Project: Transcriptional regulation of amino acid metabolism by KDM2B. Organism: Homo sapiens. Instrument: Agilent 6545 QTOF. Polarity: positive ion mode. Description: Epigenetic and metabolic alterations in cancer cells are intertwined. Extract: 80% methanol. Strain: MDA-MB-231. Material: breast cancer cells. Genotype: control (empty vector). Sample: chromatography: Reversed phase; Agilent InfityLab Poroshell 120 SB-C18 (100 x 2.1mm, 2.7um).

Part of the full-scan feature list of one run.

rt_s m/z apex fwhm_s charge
587 249.493 2.2e5 104 -
589 376.232 4.2e5 24 -
589 215.127 4.0e5 13 -
589 229.143 2.0e5 7 -
590 260.185 5.7e5 13 1
590 555.286 4.3e5 5 1
590 276.180 3.7e5 17 -
591 893.478 9.7e5 5 2
591 153.127 3.6e5 162 -
591 195.101 2.5e5 7 -
591 400.121 7.1e5 5 1
591 123.080 3.6e5 52 -
591 454.987 3.6e5 5 1
591 377.044 3.5e5 5 1
591 248.148 2.8e5 14 -
591 486.006 1.7e5 4 -
592 189.111 4.6e5 7 -
593 217.143 7.3e5 7 -
593 203.127 3.7e5 8 -
593 296.083 5.0e5 4 1
593 183.101 1.8e5 56 -
594 243.087 5.3e5 4 -
594 290.159 3.5e5 8 -
594 136.062 2.1e5 14 -
597 518.260 6.2e5 5 2
597 379.248 4.6e5 5 2
597 111.080 2.0e5 55 -
598 162.989 8.5e5 316 -
598 868.138 5.3e5 5 3
599 169.085 2.9e5 10 -
601 258.206 2.1e5 14 -
602 552.289 1.0e6 6 3
602 230.175 3.2e5 15 -
602 195.138 2.6e5 18 -
602 213.148 2.2e5 17 -
603 169.122 2.9e5 4 -
603 827.930 2.6e5 5 2
603 190.143 3.7e5 5 -
603 218.174 1.9e5 5 -
604 173.117 2.2e5 8 -
605 83.086 3.6e5 153 -
606 510.045 4.8e5 5 1
606 478.106 3.0e5 4 1
606 111.044 2.8e5 4 -
607 136.021 3.0e5 33 -
607 416.155 2.4e5 5 -
608 334.221 4.9e5 6 1
608 234.206 2.3e5 3 -
608 450.169 2.1e5 5 1
608 180.102 2.0e5 33 -
608 300.180 1.8e5 17 -
609 179.063 8.5e5 297 -
609 306.190 3.0e5 16 1
609 163.075 1.5e6 8 1
609 464.372 4.1e5 526 -
609 304.211 3.3e5 15 -
609 401.261 3.2e5 5 2
609 288.195 2.7e5 112 -
609 91.039 2.6e5 264 -
610 290.195 1.8e5 33 -
611 123.055 2.4e5 6 -
611 402.248 2.0e5 33 -
612 374.216 2.3e5 59 -
612 465.223 2.8e5 5 2
612 211.180 1.8e5 3 -
612 229.191 1.8e5 4 -
614 111.117 1.4e6 5 -
614 143.143 3.0e5 3 -
614 129.127 2.6e5 6 -
614 903.448 2.5e5 6 2
614 652.583 1.9e5 5 2
614 340.259 1.9e5 5 2
614 652.333 1.8e5 3 2
615 314.128 1.9e5 3 -
616 214.191 3.1e5 10 -
616 335.009 3.1e5 4 -
616 126.128 2.8e5 10 -
616 362.216 4.4e5 19 1
616 425.784 4.4e5 5 2
616 334.185 3.8e5 13 1
617 781.748 2.2e5 5 3
617 143.106 2.0e5 61 -
619 209.117 7.0e5 5 1
619 239.081 2.8e5 3 -
619 392.228 2.7e5 19 1
619 284.139 2.4e5 4 -
621 423.275 2.6e5 5 2
622 177.148 4.1e5 3 -
622 166.985 3.1e5 8 -
622 111.080 2.2e5 73 -
623 456.124 9.0e5 6 1
623 420.258 2.9e5 13 1
623 191.154 4.1e5 130 -
624 241.203 3.6e5 6 2
624 264.143 2.8e5 6 -
624 258.170 2.1e5 6 -
624 185.117 2.0e5 6 -
625 167.022 2.6e5 17 -
626 304.175 1.9e5 10 -
626 783.406 1.2e6 6 3
627 810.063 2.0e5 4 3
628 394.206 3.2e5 4 1
628 784.744 2.2e5 5 -
628 249.243 2.9e5 115 -
628 316.211 1.9e5 65 -
629 167.106 2.4e5 8 -
629 139.075 1.7e5 20 -
630 203.121 2.8e5 4 -
630 217.136 3.1e5 4 -
630 233.164 2.5e5 5 -
630 330.227 2.0e5 25 -
631 136.112 2.1e5 7 -
632 735.361 4.3e5 4 3
632 445.287 2.3e5 5 2
632 712.061 2.6e5 5 3
633 260.185 2.8e5 13 -
635 304.211 2.5e5 22 1
635 663.364 2.3e5 5 3
637 242.174 7.2e5 5 1
637 287.232 3.8e5 6 -
637 177.148 3.3e5 3 -
637 123.055 2.4e5 19 -
638 197.128 3.2e5 6 -
638 290.141 2.4e5 3 1
638 208.154 2.0e5 8 -
639 448.289 3.4e5 6 2
640 494.223 2.4e5 4 1
640 575.810 2.1e5 5 2
641 682.330 2.4e5 5 2
641 167.106 2.1e5 20 -
642 198.149 8.7e5 6 -
642 261.217 8.7e5 5 -
642 183.149 4.3e5 7 1
642 230.175 3.4e5 6 -
642 467.301 1.9e5 4 2
643 689.602 3.3e5 4 -
643 689.350 3.0e5 6 2
643 136.021 2.5e5 25 -
643 277.128 2.4e5 5 -
643 457.128 2.3e5 6 -
644 340.259 5.6e5 5 2
644 332.323 5.1e5 190 -
644 322.185 4.6e5 6 -
644 350.216 4.3e5 7 1
644 679.512 2.5e5 4 1
644 334.185 2.2e5 11 1
645 285.216 2.0e5 9 -
646 737.878 5.3e5 6 2
646 332.656 1.9e5 131 -
646 255.169 3.9e5 6 1
646 134.996 3.6e5 60 -
647 147.138 5.9e5 83 -
648 666.879 1.2e6 5 2
648 480.745 3.2e5 5 2
649 472.230 1.0e6 5 2
649 331.988 7.3e5 181 -
649 689.408 1.7e5 3 2
651 200.164 4.4e5 6 -
652 123.080 2.5e5 29 -
653 510.045 9.4e5 4 1
653 478.106 5.7e5 4 1
653 297.089 4.7e5 4 1
653 691.133 3.0e5 6 -
653 166.985 2.8e5 32 -
653 372.240 2.3e5 6 1
653 690.883 3.8e5 6 2
653 472.120 2.2e5 6 1
653 920.505 1.7e5 5 3
654 380.164 1.0e6 4 1
654 352.132 4.1e5 4 1
654 404.264 2.0e5 27 1
655 264.105 1.4e6 6 1
655 690.632 2.6e5 4 1
656 219.047 1.4e6 8 1
656 819.482 1.7e5 3 2
656 864.486 2.7e5 5 2
657 340.222 4.1e5 5 2
658 679.436 1.1e6 5 1
658 214.199 2.4e5 9 -
659 823.435 3.7e5 4 1
659 220.154 3.3e5 6 -
659 412.220 2.1e5 4 2
660 235.169 2.6e5 130 -
660 227.127 4.7e5 6 1
660 233.116 4.1e5 6 -
660 185.153 3.8e5 9 -
662 202.180 5.2e5 5 -
663 663.860 1.3e6 6 1
663 884.473 1.2e6 6 3
663 663.609 9.0e5 5 2
663 117.091 8.6e5 60 -
663 167.022 2.3e5 10 -
663 425.137 1.8e5 5 1
663 664.360 4.5e5 6 -
664 229.143 2.9e5 7 -
664 243.158 2.7e5 6 -
664 246.169 2.4e5 9 -
665 274.201 4.7e5 6 1
665 299.232 4.7e5 5 -
665 463.206 3.0e5 14 1
